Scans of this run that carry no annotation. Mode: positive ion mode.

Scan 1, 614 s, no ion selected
662.200;91
688.500;945
689.200;591
690.200;66
690.700;98
714.400;1000
715.700;327
718.000;109
738.500;278
739.700;63
740.200;64
763.900;75
764.500;193
767.400;58
788.200;65
790.500;64
791.800;76
810.900;66
840.300;72
868.100;72

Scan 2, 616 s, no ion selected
663.400;73
676.300;118
688.200;691
689.300;352
690.700;125
714.300;1000
715.400;713
716.400;119
731.700;79
732.200;63
737.600;67
738.300;274
739.300;69
740.100;70
741.900;73
761.300;62
764.500;141
765.900;106
769.800;72
808.800;56

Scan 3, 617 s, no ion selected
662.300;43
676.300;42
688.400;269
689.400;197
690.600;41
692.700;34
714.400;1000
715.300;203
716.500;51
718.300;46
738.300;155
739.300;51
740.100;49
741.200;45
742.600;46
760.500;48
764.200;54
765.400;32
765.900;87
766.900;48

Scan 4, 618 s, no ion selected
688.100;724
688.800;256
689.500;380
690.400;84
713.900;589
714.600;1000
715.400;806
716.500;75
732.200;74
738.400;142
739.700;78
740.500;69
744.300;86
764.600;312
765.200;112
765.900;86
778.800;83
789.800;62
790.800;112
791.300;61

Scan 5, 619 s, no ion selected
688.000;502
688.500;525
689.600;190
690.700;83
714.000;1000
714.600;925
715.100;434
715.500;461
716.200;116
716.700;90
737.900;89
738.400;333
739.700;237
764.600;318
765.400;146
766.100;87
788.200;88
790.800;85
791.300;161
841.100;104

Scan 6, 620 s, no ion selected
662.500;113
687.900;261
688.500;557
689.500;363
690.700;161
712.300;107
713.900;659
714.400;1000
715.400;618
716.200;195
738.400;243
739.600;154
740.900;86
744.500;116
759.500;115
764.600;343
765.100;146
765.600;148
790.500;136
791.300;130

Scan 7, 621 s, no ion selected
683.500;102
688.500;386
689.700;148
690.700;160
711.100;53
714.200;1000
715.100;291
716.400;153
738.500;119
739.600;71
759.400;76
761.400;65
764.000;77
764.500;227
765.600;104
766.400;59
777.200;71
790.500;115
791.600;65
814.600;65

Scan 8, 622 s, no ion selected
676.400;54
677.200;42
683.500;111
688.000;206
688.500;327
689.100;84
689.700;109
705.600;60
714.400;1000
715.600;337
716.400;100
738.200;172
739.500;62
740.400;56
741.100;43
758.000;54
764.300;427
765.600;139
766.600;327
791.200;59

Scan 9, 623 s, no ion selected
632.100;99
643.700;83
662.300;106
672.800;102
688.500;373
689.100;116
689.800;72
690.400;97
712.000;126
714.600;859
715.400;634
716.600;70
736.200;103
762.100;101
762.700;71
764.300;1000
764.800;416
765.700;378
766.600;364
790.300;99

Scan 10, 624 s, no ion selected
679.100;80
688.100;421
688.600;215
689.100;90
714.600;1000
715.400;806
716.300;98
723.300;82
733.400;109
737.500;68
739.400;104
739.900;113
740.500;156
741.500;77
744.100;73
764.300;959
765.700;412
766.500;215
790.400;69
793.600;89

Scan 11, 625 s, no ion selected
646.500;92
688.100;257
688.700;394
695.300;65
714.600;1000
715.300;505
715.900;131
716.300;160
736.400;93
738.000;163
739.300;90
740.600;208
741.100;103
741.600;158
742.700;91
764.200;475
765.600;344
766.700;69
790.500;68
791.500;76

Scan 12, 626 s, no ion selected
675.700;120
683.500;106
688.200;456
688.700;313
714.400;1000
715.000;329
715.500;692
716.600;155
717.800;176
724.200;126
738.000;155
740.300;648
741.100;139
741.600;209
742.700;142
764.400;695
765.500;280
776.600;99
790.100;140
816.400;102

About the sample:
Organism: Homo sapiens
Strain: hMEC FL2
Method: NL141 scan
Material: mammary epithelial stem-like cells
Dataset: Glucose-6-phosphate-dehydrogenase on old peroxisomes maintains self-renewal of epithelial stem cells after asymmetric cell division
